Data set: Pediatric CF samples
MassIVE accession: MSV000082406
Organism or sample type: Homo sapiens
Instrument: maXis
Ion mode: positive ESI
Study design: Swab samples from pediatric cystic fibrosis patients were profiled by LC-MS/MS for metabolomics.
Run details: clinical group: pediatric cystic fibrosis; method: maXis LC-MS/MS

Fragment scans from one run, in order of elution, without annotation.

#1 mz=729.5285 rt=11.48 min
|Product m/z|Int.|
|---|---|
|200.149|894|
|233.111|858|
|262.251|2031|
|262.987|903|
|263.255|1886|
|267.209|975|
|283.265|966|
|301.212|1300|
|303.155|1263|
|417.232|3105|
|445.255|1155|
|446.261|1227|
|493.453|867|
|509.977|1011|
|573.449|1165|
|662.558|1020|
|663.543|930|
|726.585|1209|
|727.496|5532|
|727.544|2537|
|727.596|2003|
|729.528|10000|

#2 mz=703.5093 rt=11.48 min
|Product m/z|Int.|
|---|---|
|109.102|591|
|175.108|597|
|195.085|603|
|218.913|609|
|227.197|2366|
|249.107|792|
|265.151|662|
|289.179|585|
|297.173|662|
|343.232|615|
|403.253|621|
|406.234|715|
|417.218|1266|
|418.219|981|
|419.232|2147|
|476.380|751|
|633.442|728|
|700.477|1744|
|700.547|1426|
|701.415|1331|
|701.524|3318|
|703.506|10000|

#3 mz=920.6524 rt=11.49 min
|Product m/z|Int.|
|---|---|
|117.091|5752|
|130.099|2037|
|175.135|6572|
|177.120|2117|
|215.160|2401|
|233.172|10000|
|244.159|2275|
|291.215|4976|
|301.230|2148|
|349.259|3333|
|357.768|2433|
|447.301|2795|
|473.850|2069|
|558.410|2291|
|622.444|2401|
|679.454|2559|
|737.503|2244|
|852.619|2732|
|916.622|3618|
|917.106|9131|
|917.631|6826|
|918.625|2385|

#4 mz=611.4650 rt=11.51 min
|Product m/z|Int.|
|---|---|
|97.104|831|
|112.049|1061|
|117.096|814|
|127.027|848|
|137.138|831|
|151.073|770|
|164.928|822|
|165.090|908|
|166.095|814|
|270.964|891|
|285.004|814|
|299.213|1122|
|301.179|753|
|323.258|1105|
|327.191|4648|
|328.195|1370|
|329.213|2338|
|438.291|1053|
|609.340|10000|
|609.442|1173|
|609.497|2063|
|611.467|3613|

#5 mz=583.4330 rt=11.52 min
|Product m/z|Int.|
|---|---|
|160.118|323|
|167.101|317|
|175.151|366|
|187.148|511|
|239.137|380|
|254.266|436|
|273.139|429|
|297.143|360|
|299.160|3677|
|300.167|858|
|301.176|732|
|303.182|360|
|323.256|436|
|329.223|313|
|380.253|452|
|422.250|376|
|465.373|380|
|517.356|422|
|518.373|409|
|523.412|693|
|581.477|10000|
|583.430|2466|

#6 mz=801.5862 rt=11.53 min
|Product m/z|Int.|
|---|---|
|83.105|1017|
|99.112|908|
|113.073|825|
|117.089|817|
|226.955|1025|
|227.203|908|
|228.957|925|
|333.218|1525|
|413.357|1025|
|421.226|817|
|487.361|958|
|513.314|1616|
|543.330|1234|
|577.475|1175|
|599.462|4592|
|600.477|967|
|601.469|967|
|797.545|1092|
|798.587|1142|
|799.536|3359|
|799.574|4834|
|801.581|10000|

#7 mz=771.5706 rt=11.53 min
|Product m/z|Int.|
|---|---|
|184.072|3105|
|226.951|1344|
|233.129|868|
|349.207|885|
|350.236|876|
|395.373|935|
|408.259|918|
|443.352|1160|
|447.311|851|
|485.283|4282|
|487.300|3772|
|515.336|893|
|604.466|1335|
|633.499|1069|
|702.483|1069|
|767.537|1010|
|767.605|2053|
|768.540|1268|
|768.597|851|
|769.555|4475|
|769.617|4465|
|771.574|10000|

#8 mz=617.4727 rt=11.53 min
|Product m/z|Int.|
|---|---|
|99.078|714|
|111.112|615|
|157.103|662|
|165.021|760|
|174.126|646|
|227.199|10000|
|228.208|956|
|261.163|605|
|305.170|983|
|306.964|533|
|307.186|2595|
|319.187|5200|
|320.188|1039|
|329.209|915|
|332.213|698|
|333.198|538|
|379.225|527|
|409.267|574|
|417.252|615|
|447.298|915|
|615.457|1561|
|615.570|522|

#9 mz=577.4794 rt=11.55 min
|Product m/z|Int.|
|---|---|
|95.086|746|
|109.066|898|
|145.100|670|
|149.135|853|
|183.100|1377|
|184.111|768|
|227.199|9058|
|228.203|3066|
|235.134|677|
|252.130|693|
|255.231|1553|
|292.203|746|
|319.224|1895|
|320.221|731|
|321.237|944|
|365.130|906|
|389.259|670|
|517.368|952|
|575.407|1355|
|575.464|7822|
|575.523|761|
|577.476|10000|

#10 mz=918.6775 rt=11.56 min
|Product m/z|Int.|
|---|---|
|117.090|3762|
|157.128|3149|
|175.133|9653|
|206.134|2598|
|215.166|6216|
|244.168|2761|
|322.222|2700|
|349.255|5786|
|407.294|2576|
|506.340|2617|
|533.322|2761|
|622.429|2474|
|629.458|2208|
|679.463|2556|
|737.508|2454|
|791.589|2515|
|852.628|3804|
|911.609|2311|
|915.152|3210|
|915.667|10000|
|916.634|9775|
|917.119|8281|

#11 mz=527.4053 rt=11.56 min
|Product m/z|Int.|
|---|---|
|104.010|659|
|105.004|844|
|107.084|689|
|133.091|674|
|144.093|565|
|147.115|519|
|149.129|852|
|215.103|5098|
|216.107|1417|
|217.116|945|
|218.114|627|
|232.175|504|
|243.137|3184|
|252.871|511|
|253.109|705|
|257.076|736|
|328.262|666|
|377.166|565|
|525.291|550|
|525.375|930|
|525.443|1464|
|527.401|10000|

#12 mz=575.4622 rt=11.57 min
|Product m/z|Int.|
|---|---|
|107.083|441|
|111.082|361|
|135.082|371|
|227.199|10000|
|228.204|682|
|236.141|388|
|261.151|434|
|289.182|354|
|291.192|1073|
|319.227|1769|
|320.228|358|
|573.444|1815|
|575.459|4409|

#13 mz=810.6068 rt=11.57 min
|Product m/z|Int.|
|---|---|
|98.987|1166|
|126.062|905|
|133.082|942|
|141.097|942|
|165.124|1073|
|215.145|989|
|251.125|1362|
|253.142|961|
|254.113|1026|
|255.235|1138|
|298.113|1231|
|301.180|952|
|312.222|914|
|601.473|1632|
|603.529|1045|
|632.558|1865|
|633.244|933|
|635.467|933|
|651.588|1008|
|653.491|923|
|808.573|3059|
|810.604|10000|

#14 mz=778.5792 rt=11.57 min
|Product m/z|Int.|
|---|---|
|89.055|949|
|90.975|798|
|100.117|877|
|137.130|773|
|151.106|765|
|188.101|734|
|247.204|822|
|271.093|877|
|287.196|726|
|295.265|742|
|297.247|981|
|362.219|718|
|439.254|734|
|443.283|885|
|451.367|773|
|490.304|798|
|546.436|885|
|711.511|726|
|775.584|1835|
|776.578|1323|
|776.643|806|
|778.573|10000|

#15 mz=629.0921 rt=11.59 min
|Product m/z|Int.|
|---|---|
|117.089|1782|
|175.131|1856|
|186.122|2399|
|215.144|1356|
|233.174|1761|
|317.169|4517|
|380.243|2064|
|389.250|2594|
|409.267|1276|
|438.285|1276|
|447.293|2539|
|467.307|1505|
|505.333|3127|
|506.334|1437|
|563.375|2644|
|621.414|2957|
|622.423|1563|
|625.499|4653|
|626.505|6761|
|627.459|1276|
|627.500|2173|
|629.091|10000|

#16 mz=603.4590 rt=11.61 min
|Product m/z|Int.|
|---|---|
|177.131|350|
|263.168|424|
|317.172|942|
|319.187|10000|
|320.190|2385|
|347.224|417|
|601.461|829|
|601.530|386|
|603.460|4336|

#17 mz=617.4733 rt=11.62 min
|Product m/z|Int.|
|---|---|
|99.086|346|
|119.081|321|
|190.020|359|
|227.199|10000|
|305.168|475|
|307.182|1213|
|319.189|1122|
|330.215|326|
|335.219|321|
|438.299|316|
|447.294|432|
|471.380|381|
|505.344|387|
|563.366|387|
|615.445|672|
|617.480|999|

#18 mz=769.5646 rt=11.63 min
|Product m/z|Int.|
|---|---|
|107.083|809|
|133.065|867|
|184.072|4270|
|192.079|884|
|207.135|1478|
|215.188|834|
|226.950|1371|
|227.204|2766|
|244.106|925|
|255.230|793|
|261.146|826|
|278.178|809|
|283.170|1008|
|485.289|2544|
|487.301|3691|
|629.486|950|
|701.568|1082|
|709.514|1313|
|766.562|2040|
|767.547|4326|
|767.603|2404|
|769.561|10000|

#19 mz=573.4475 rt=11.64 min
|Product m/z|Int.|
|---|---|
|97.068|613|
|103.062|565|
|111.112|537|
|133.099|787|
|139.113|999|
|159.113|842|
|161.153|527|
|177.112|521|
|190.016|478|
|227.200|10000|
|228.200|739|
|254.034|586|
|255.281|516|
|259.164|1064|
|261.145|3882|
|262.146|668|
|289.175|2253|
|291.192|4382|
|319.226|1097|
|338.167|483|
|571.425|641|
|573.454|928|

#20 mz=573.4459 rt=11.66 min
|Product m/z|Int.|
|---|---|
|113.102|602|
|117.071|847|
|157.123|886|
|162.995|734|
|196.143|509|
|227.199|10000|
|227.251|509|
|228.207|622|
|229.205|767|
|232.909|490|
|259.173|1164|
|261.144|1805|
|262.141|549|
|263.154|695|
|287.172|992|
|289.178|853|
|290.154|569|
|291.191|4875|
|337.101|767|
|570.453|972|
|571.428|1449|
|573.447|3433|

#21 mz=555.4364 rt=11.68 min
|Product m/z|Int.|
|---|---|
|81.070|1843|
|90.973|750|
|109.099|961|
|119.082|767|
|147.089|873|
|151.111|1685|
|161.135|873|
|162.999|891|
|165.161|900|
|167.040|785|
|175.145|908|
|226.950|882|
|243.135|10000|
|244.137|1879|
|249.107|908|
|252.875|908|
|271.162|873|
|273.143|1984|
|282.194|732|
|553.408|1076|
|553.476|908|
|555.436|3872|

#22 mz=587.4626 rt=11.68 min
|Product m/z|Int.|
|---|---|
|95.087|1338|
|99.046|922|
|124.082|978|
|127.121|876|
|151.075|941|
|158.966|1227|
|163.109|849|
|167.109|1263|
|261.141|2537|
|275.167|2646|
|299.161|1522|
|301.176|4097|
|302.175|1042|
|303.196|10000|
|323.252|1429|
|411.349|1467|
|412.357|3350|
|418.252|839|
|525.434|876|
|585.395|1320|
|585.452|4937|
|587.458|3848|

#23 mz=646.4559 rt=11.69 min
|Product m/z|Int.|
|---|---|
|82.947|1702|
|99.076|2513|
|115.075|2041|
|157.120|2265|
|175.131|3063|
|185.195|1649|
|208.792|1610|
|283.253|1898|
|321.288|1675|
|324.877|1832|
|335.177|2213|
|359.221|2998|
|388.244|2016|
|389.260|1989|
|448.302|1584|
|505.338|1597|
|562.367|2108|
|563.372|1846|
|605.444|1779|
|622.433|1951|
|643.488|10000|
|644.490|6285|

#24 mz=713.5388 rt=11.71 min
|Product m/z|Int.|
|---|---|
|109.063|861|
|135.123|1045|
|176.114|734|
|289.176|1108|
|290.180|806|
|310.293|861|
|389.245|789|
|391.239|765|
|401.225|3909|
|402.234|1069|
|403.243|1165|
|427.247|901|
|429.260|4736|
|430.260|2113|
|431.226|1316|
|431.277|781|
|485.351|877|
|647.436|845|
|647.545|1188|
|710.576|1292|
|711.520|2839|
|713.545|10000|

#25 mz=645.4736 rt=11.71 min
|Product m/z|Int.|
|---|---|
|115.076|1580|
|117.093|2166|
|159.140|1276|
|175.132|1504|
|215.168|1345|
|233.179|1986|
|234.180|1345|
|264.268|1172|
|331.154|1186|
|335.189|1166|
|359.228|2778|
|389.249|1648|
|445.273|1772|
|447.288|2234|
|467.306|1489|
|505.331|1407|
|554.373|1235|
|563.376|1345|
|619.402|1372|
|622.422|1517|
|643.492|6318|
|645.470|10000|

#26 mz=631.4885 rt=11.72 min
|Product m/z|Int.|
|---|---|
|97.079|318|
|226.951|305|
|309.290|360|
|317.172|10000|
|318.175|2756|
|319.178|519|
|320.199|330|
|320.263|312|
|323.260|328|
|345.204|1658|
|346.209|890|
|347.216|1265|
|351.726|363|
|389.252|358|
|505.340|484|
|628.076|330|
|628.448|305|
|628.763|4875|
|629.094|3308|
|629.426|3323|
|629.471|4851|
|629.761|1273|

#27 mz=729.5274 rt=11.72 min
|Product m/z|Int.|
|---|---|
|92.103|709|
|175.134|736|
|184.075|743|
|203.105|764|
|217.122|839|
|233.155|729|
|235.130|715|
|273.208|722|
|317.164|983|
|378.088|791|
|417.230|1747|
|418.219|701|
|419.235|1554|
|444.262|715|
|445.317|757|
|473.283|832|
|725.580|977|
|726.540|1279|
|726.583|1210|
|727.525|2290|
|727.581|2029|
|729.525|10000|

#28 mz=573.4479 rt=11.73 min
|Product m/z|Int.|
|---|---|
|107.085|330|
|150.133|320|
|173.131|333|
|227.198|10000|
|228.204|595|
|243.211|453|
|255.223|359|
|259.166|456|
|261.147|5591|
|262.150|887|
|286.186|369|
|287.179|638|
|289.180|651|
|290.184|327|
|291.191|2297|
|292.193|703|
|319.223|440|
|321.243|317|
|362.074|511|
|377.313|330|
|571.463|547|
|573.447|2407|

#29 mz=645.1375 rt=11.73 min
|Product m/z|Int.|
|---|---|
|117.089|2173|
|157.120|1216|
|175.129|2607|
|186.124|1766|
|233.173|2759|
|291.214|1289|
|359.217|2245|
|387.241|1231|
|389.250|1521|
|438.287|1963|
|445.283|2686|
|447.295|2310|
|448.291|2426|
|503.316|1622|
|505.349|1289|
|561.362|1608|
|563.384|2477|
|619.402|2644|
|621.410|1514|
|641.470|1252|
|642.482|1680|
|643.492|10000|

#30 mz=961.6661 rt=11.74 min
|Product m/z|Int.|
|---|---|
|119.109|1437|
|157.107|1199|
|159.133|1253|
|175.134|2268|
|206.146|1577|
|243.164|1652|
|261.104|1274|
|273.184|2904|
|331.235|2559|
|387.233|1523|
|563.375|1274|
|621.422|1512|
|679.449|2159|
|738.508|1945|
|957.676|2506|
|957.767|1696|
|958.197|2506|
|958.623|1577|
|958.700|7928|
|959.186|2246|
|959.656|10000|
|961.666|8867|

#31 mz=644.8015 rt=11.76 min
|Product m/z|Int.|
|---|---|
|115.075|8834|
|117.092|6535|
|137.107|3230|
|157.125|5372|
|175.132|9478|
|186.121|3858|
|214.133|2722|
|233.174|10000|
|291.217|3391|
|361.232|3900|
|380.245|3697|
|387.238|3565|
|389.251|7321|
|447.288|5549|
|503.310|2533|
|505.341|3114|
|545.373|3536|
|563.379|3043|
|621.418|5140|
|622.423|3320|
|641.478|4309|
|642.484|2766|

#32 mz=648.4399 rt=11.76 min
|Product m/z|Int.|
|---|---|
|117.091|2664|
|175.134|2725|
|233.176|2109|
|313.207|2297|
|331.224|2225|
|337.097|4174|
|361.237|2986|
|371.247|1787|
|389.257|2083|
|408.253|3147|
|447.295|3181|
|467.305|1984|
|503.323|3155|
|505.332|3325|
|506.341|1787|
|563.360|2021|
|621.414|3538|
|645.461|5862|
|645.503|7837|
|646.453|3718|
|646.503|6113|
|648.443|10000|

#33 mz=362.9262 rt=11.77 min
|Product m/z|Int.|
|---|---|
|90.973|9048|
|106.035|3982|
|158.964|8140|
|163.077|10000|
|206.161|4719|
|226.966|4114|
|227.204|4155|
|244.099|3896|
|302.216|3506|
|361.137|2598|
|361.210|2771|

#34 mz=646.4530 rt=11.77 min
|Product m/z|Int.|
|---|---|
|117.091|7119|
|157.124|5338|
|175.133|10000|
|185.118|3019|
|233.173|4887|
|244.160|2758|
|331.205|2815|
|361.238|5301|
|380.242|3076|
|387.236|4203|
|389.250|7195|
|409.264|2636|
|438.292|2636|
|447.294|8741|
|505.334|8919|
|506.336|3461|
|563.373|7195|
|564.378|2570|
|621.415|6236|
|643.486|5686|
|644.489|5122|
|646.447|6715|

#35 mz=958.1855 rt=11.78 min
|Product m/z|Int.|
|---|---|
|117.090|3081|
|157.123|5469|
|175.131|6499|
|186.120|2805|
|233.176|5205|
|244.165|2744|
|291.215|2734|
|302.210|2250|
|302.706|2539|
|309.221|2218|
|387.232|2030|
|407.302|2280|
|418.293|2413|
|444.832|1803|
|505.347|2783|
|621.407|1849|
|735.492|1826|
|737.496|2822|
|795.540|2303|
|955.705|3486|
|956.203|2195|
|958.176|10000|

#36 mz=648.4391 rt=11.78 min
|Product m/z|Int.|
|---|---|
|117.089|3171|
|175.133|2147|
|233.173|1935|
|337.101|1674|
|371.237|2262|
|380.249|1479|
|387.227|1431|
|389.248|2444|
|409.766|1473|
|447.288|2668|
|448.295|1455|
|467.316|1917|
|487.335|1425|
|505.332|3723|
|525.360|1498|
|563.373|2177|
|564.380|1649|
|621.415|2395|
|645.447|6064|
|645.509|5820|
|646.502|4062|
|648.437|10000|

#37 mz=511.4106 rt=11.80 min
|Product m/z|Int.|
|---|---|
|93.068|640|
|105.069|1340|
|125.941|684|
|139.115|605|
|146.104|787|
|158.965|908|
|167.093|666|
|172.977|614|
|194.984|883|
|207.034|796|
|227.139|10000|
|228.145|2734|
|240.267|4058|
|245.154|883|
|256.260|735|
|261.118|856|
|263.959|632|
|268.297|1956|
|398.162|796|
|422.471|6982|
|509.444|804|
|511.410|6421|

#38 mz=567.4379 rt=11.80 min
|Product m/z|Int.|
|---|---|
|100.051|466|
|109.102|411|
|121.097|489|
|135.119|855|
|144.101|475|
|147.014|485|
|158.962|850|
|165.093|430|
|203.141|448|
|206.896|443|
|217.094|439|
|257.150|640|
|267.121|626|
|282.287|659|
|283.166|10000|
|284.167|1171|
|285.176|645|
|310.309|617|
|311.313|540|
|447.235|416|
|497.396|558|
|567.442|1527|

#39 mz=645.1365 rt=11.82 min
|Product m/z|Int.|
|---|---|
|117.091|8423|
|157.121|10000|
|175.131|9072|
|186.124|5059|
|215.144|3627|
|233.173|6499|
|291.215|5579|
|380.247|3837|
|389.257|9329|
|409.266|5031|
|445.273|3549|
|447.287|8328|
|448.295|4416|
|467.304|3269|
|503.320|5414|
|505.332|9346|
|506.335|3663|
|561.358|3249|
|563.370|6398|
|564.386|3607|
|621.416|6482|
|643.492|8859|

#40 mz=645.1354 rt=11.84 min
|Product m/z|Int.|
|---|---|
|115.074|2067|
|117.091|9531|
|157.122|4575|
|175.134|5879|
|186.124|4021|
|233.175|5732|
|291.218|2671|
|313.197|2432|
|380.242|2964|
|389.249|6958|
|390.254|2290|
|409.265|4368|
|438.286|3057|
|445.274|3096|
|447.290|10000|
|505.332|7026|
|506.338|2285|
|561.354|2603|
|563.375|6724|
|621.419|8008|
|622.427|2725|
|643.486|4358|

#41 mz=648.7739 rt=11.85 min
|Product m/z|Int.|
|---|---|
|115.075|1417|
|117.088|1579|
|175.128|3474|
|186.125|1693|
|234.180|1542|
|331.209|1758|
|337.104|1574|
|371.241|1417|
|389.250|4707|
|409.267|1730|
|438.788|1500|
|447.289|3921|
|467.310|2571|
|496.330|3630|
|505.332|4236|
|506.341|2171|
|525.340|1426|
|563.375|3824|
|621.409|1601|
|646.457|1680|
|646.480|1785|
|648.774|10000|

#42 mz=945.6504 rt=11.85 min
|Product m/z|Int.|
|---|---|
|109.100|1008|
|133.088|1069|
|157.123|1755|
|203.122|912|
|233.171|1711|
|262.190|895|
|279.706|886|
|316.705|991|
|331.209|1034|
|408.316|1312|
|591.369|947|
|629.472|895|
|679.463|947|
|737.490|1086|
|941.648|1042|
|941.691|1494|
|942.655|903|
|943.162|3311|
|943.218|886|
|943.677|4231|
|944.149|1937|
|945.643|10000|

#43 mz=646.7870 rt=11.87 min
|Product m/z|Int.|
|---|---|
|115.076|2737|
|117.090|6362|
|157.121|2888|
|175.133|5112|
|186.126|3196|
|215.143|3594|
|233.173|5317|
|273.185|2737|
|371.243|2256|
|389.252|5151|
|409.263|2151|
|438.285|3962|
|445.276|1943|
|447.293|10000|
|467.308|2903|
|496.331|2384|
|505.336|6919|
|506.340|1985|
|563.376|7202|
|564.380|2294|
|621.418|5400|
|622.418|2034|

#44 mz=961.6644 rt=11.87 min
|Product m/z|Int.|
|---|---|
|117.091|1486|
|157.123|1607|
|159.139|1363|
|175.130|1678|
|186.123|1623|
|215.147|1604|
|233.178|1381|
|244.164|1841|
|273.186|2449|
|291.219|1308|
|302.208|2100|
|418.282|1478|
|505.331|2511|
|563.371|1376|
|621.417|1908|
|679.459|1505|
|737.500|1565|
|958.189|4204|
|958.691|9080|
|959.186|5234|
|959.667|3923|
|961.663|10000|

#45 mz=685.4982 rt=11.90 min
|Product m/z|Int.|
|---|---|
|96.096|605|
|141.091|977|
|149.102|578|
|151.115|729|
|177.129|536|
|193.119|527|
|207.137|1261|
|259.123|546|
|264.159|734|
|377.236|591|
|399.209|986|
|401.228|9912|
|402.234|3479|
|403.243|10000|
|404.245|1096|
|443.344|1637|
|486.355|582|
|501.388|619|
|682.561|1366|
|683.487|1660|
|683.536|3035|
|685.502|9194|

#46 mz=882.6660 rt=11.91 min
|Product m/z|Int.|
|---|---|
|97.062|887|
|120.056|1024|
|144.107|779|
|226.957|988|
|273.187|761|
|309.267|870|
|333.126|897|
|482.998|770|
|497.895|887|
|527.413|1332|
|529.307|761|
|555.398|1223|
|572.366|806|
|573.438|1105|
|589.806|806|
|603.501|1024|
|607.427|761|
|641.490|1132|
|809.742|897|
|879.589|969|
|880.610|933|
|882.661|10000|

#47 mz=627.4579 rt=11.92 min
|Product m/z|Int.|
|---|---|
|165.085|758|
|167.104|1708|
|183.104|1125|
|195.102|1731|
|225.047|707|
|249.223|696|
|260.174|690|
|313.131|1063|
|315.152|1776|
|317.171|5850|
|318.168|1703|
|325.202|950|
|329.208|1171|
|343.221|1838|
|345.204|956|
|347.217|746|
|457.369|753|
|471.379|5278|
|472.386|3540|
|487.325|820|
|514.383|729|
|625.499|10000|

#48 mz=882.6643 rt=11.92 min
|Product m/z|Int.|
|---|---|
|147.047|714|
|203.178|580|
|207.136|560|
|211.147|600|
|211.170|594|
|260.132|567|
|337.103|614|
|357.260|587|
|375.175|694|
|473.257|701|
|497.409|1161|
|504.264|694|
|631.506|620|
|643.470|1107|
|747.357|720|
|755.538|574|
|795.558|727|
|815.594|594|
|817.544|634|
|859.562|760|
|879.671|827|
|882.666|10000|

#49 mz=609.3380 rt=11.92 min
|Product m/z|Int.|
|---|---|
|122.106|1093|
|135.117|720|
|137.093|781|
|153.126|915|
|159.086|1021|
|163.000|746|
|165.094|880|
|175.105|790|
|183.118|817|
|199.115|800|
|200.960|977|
|211.060|959|
|220.188|995|
|226.050|1030|
|267.113|728|
|282.281|728|
|299.154|1048|
|327.190|835|
|329.204|2104|
|476.118|870|
|607.479|1537|
|609.335|10000|

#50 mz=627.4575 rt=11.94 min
|Product m/z|Int.|
|---|---|
|110.069|705|
|133.099|907|
|159.076|745|
|167.106|815|
|195.104|815|
|277.179|1115|
|279.192|768|
|313.270|745|
|315.161|1548|
|317.172|6763|
|318.175|780|
|319.188|2040|
|325.196|1179|
|343.229|988|
|467.295|762|
|471.378|7734|
|472.390|2432|
|473.378|745|
|514.392|1144|
|516.362|728|
|625.498|10000|
|627.452|1727|

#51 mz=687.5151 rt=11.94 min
|Product m/z|Int.|
|---|---|
|111.117|455|
|117.097|415|
|226.944|737|
|339.202|447|
|346.190|439|
|377.241|758|
|391.230|475|
|401.228|4094|
|402.229|726|
|403.244|10000|
|404.244|2161|
|405.247|766|
|411.362|451|
|426.240|520|
|429.255|790|
|564.396|455|
|659.495|496|
|683.540|435|
|684.484|754|
|684.542|943|
|685.501|5259|
|687.511|8203|

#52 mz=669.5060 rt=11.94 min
|Product m/z|Int.|
|---|---|
|163.079|569|
|181.120|737|
|226.949|1871|
|281.143|1366|
|325.198|856|
|383.226|952|
|385.231|10000|
|386.241|2695|
|387.248|2559|
|389.225|2023|
|413.295|553|
|441.321|561|
|485.374|569|
|648.101|2070|
|648.436|2150|
|648.775|2153|
|649.115|768|
|666.442|621|
|667.481|764|
|667.524|1071|
|667.567|669|
|669.510|6655|

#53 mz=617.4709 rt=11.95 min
|Product m/z|Int.|
|---|---|
|153.091|748|
|201.167|1042|
|209.151|908|
|216.004|953|
|227.200|7070|
|249.029|953|
|269.240|1176|
|283.029|739|
|302.178|819|
|303.152|1060|
|303.187|792|
|305.171|10000|
|330.284|757|
|331.219|881|
|334.209|784|
|395.362|962|
|413.329|1425|
|615.397|819|
|615.483|2734|
|615.574|1559|
|615.719|828|
|617.474|7329|

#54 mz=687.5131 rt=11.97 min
|Product m/z|Int.|
|---|---|
|121.104|483|
|161.123|483|
|165.091|544|
|165.115|479|
|233.108|675|
|245.132|497|
|283.268|505|
|375.209|736|
|377.227|710|
|391.248|483|
|399.213|575|
|400.214|897|
|401.231|5581|
|402.229|1912|
|403.244|10000|
|404.244|2827|
|405.264|527|
|429.291|610|
|524.345|549|
|684.548|1158|
|685.496|3350|
|687.514|7100|

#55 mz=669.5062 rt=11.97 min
|Product m/z|Int.|
|---|---|
|109.064|767|
|167.108|1644|
|221.116|844|
|226.952|1205|
|235.130|969|
|263.126|1215|
|264.131|637|
|281.136|2040|
|359.222|1017|
|361.246|974|
|383.212|651|
|385.233|10000|
|386.233|1471|
|387.246|1644|
|389.228|1494|
|648.105|844|
|648.444|1191|
|648.781|704|
|649.436|690|
|667.477|791|
|667.509|1278|
|669.506|8115|

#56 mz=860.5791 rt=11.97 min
|Product m/z|Int.|
|---|---|
|109.100|435|
|118.093|350|
|135.079|336|
|159.116|380|
|205.086|336|
|206.090|406|
|277.239|420|
|283.258|464|
|307.151|413|
|355.893|376|
|436.844|354|
|575.403|361|
|662.606|1198|
|792.592|10000|
|793.598|5747|
|794.596|1305|
|857.210|376|
|857.608|760|
|857.642|1010|
|857.698|409|
|858.612|715|
|858.672|347|

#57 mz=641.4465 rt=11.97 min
|Product m/z|Int.|
|---|---|
|99.078|3279|
|115.073|3508|
|117.091|7749|
|157.122|5352|
|175.132|10000|
|186.121|2424|
|233.174|6558|
|244.166|2498|
|291.214|5684|
|331.209|2700|
|337.105|2507|
|359.220|4380|
|367.268|2837|
|389.252|6484|
|425.309|3186|
|447.294|7749|
|505.332|9824|
|506.340|2856|
|563.376|7456|
|564.373|2939|
|621.424|4912|
|639.507|4968|

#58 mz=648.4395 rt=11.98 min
|Product m/z|Int.|
|---|---|
|117.091|1561|
|157.120|1323|
|175.133|3191|
|186.123|2467|
|215.144|1724|
|233.174|2544|
|244.166|1475|
|273.186|1219|
|313.198|1266|
|351.226|1181|
|380.246|1788|
|389.250|1791|
|409.264|1984|
|438.286|2092|
|447.291|3616|
|448.296|1248|
|467.304|1476|
|467.807|1304|
|505.335|2583|
|563.373|3030|
|621.417|2661|
|648.440|10000|

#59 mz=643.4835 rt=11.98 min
|Product m/z|Int.|
|---|---|
|115.075|2333|
|117.091|4365|
|157.121|4338|
|175.132|6055|
|186.123|1877|
|215.144|2996|
|233.177|4475|
|244.165|2108|
|291.216|2915|
|387.229|1656|
|389.249|5459|
|438.284|2039|
|447.291|10000|
|448.291|1824|
|467.309|2179|
|505.332|7773|
|506.338|2289|
|563.373|4917|
|621.420|7314|
|622.416|1860|
|641.515|2273|
|643.482|3440|

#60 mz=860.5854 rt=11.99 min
|Product m/z|Int.|
|---|---|
|119.090|488|
|190.105|396|
|226.996|421|
|260.176|446|
|346.320|417|
|365.260|421|
|373.246|521|
|426.387|417|
|573.360|425|
|579.407|542|
|662.606|521|
|663.610|396|
|680.607|425|
|792.505|600|
|792.596|10000|
|793.595|5566|
|794.599|1138|
|795.680|404|
|814.570|1046|
|856.616|513|
|857.596|917|
|858.605|738|

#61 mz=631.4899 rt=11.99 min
|Product m/z|Int.|
|---|---|
|110.070|677|
|183.135|459|
|227.198|1069|
|266.909|568|
|307.189|634|
|308.195|601|
|317.174|3323|
|318.174|483|
|319.188|10000|
|320.193|2593|
|345.204|918|
|346.203|478|
|347.238|511|
|353.321|450|
|355.313|502|
|411.348|454|
|472.380|563|
|473.390|450|
|589.442|445|
|628.463|440|
|629.474|2300|
|631.486|2588|

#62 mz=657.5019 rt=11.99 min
|Product m/z|Int.|
|---|---|
|111.075|812|
|133.077|812|
|143.082|1014|
|265.069|893|
|273.181|828|
|315.154|1299|
|319.182|844|
|345.203|4602|
|345.235|1136|
|346.210|1437|
|347.223|2905|
|356.219|1379|
|371.210|1080|
|371.256|3247|
|373.232|2856|
|403.242|1088|
|499.348|869|
|511.418|1129|
|530.425|885|
|649.410|787|
|655.530|1884|
|657.500|10000|

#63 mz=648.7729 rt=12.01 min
|Product m/z|Int.|
|---|---|
|117.091|3504|
|157.120|1521|
|175.133|3302|
|186.125|2990|
|215.147|1657|
|233.174|2793|
|273.188|1362|
|313.199|2332|
|331.207|1738|
|351.226|1661|
|380.244|2095|
|389.250|4428|
|409.267|2814|
|438.287|2458|
|447.288|6887|
|448.290|2481|
|467.309|2217|
|505.335|4944|
|525.360|1596|
|563.374|4598|
|621.417|3669|
|648.773|10000|
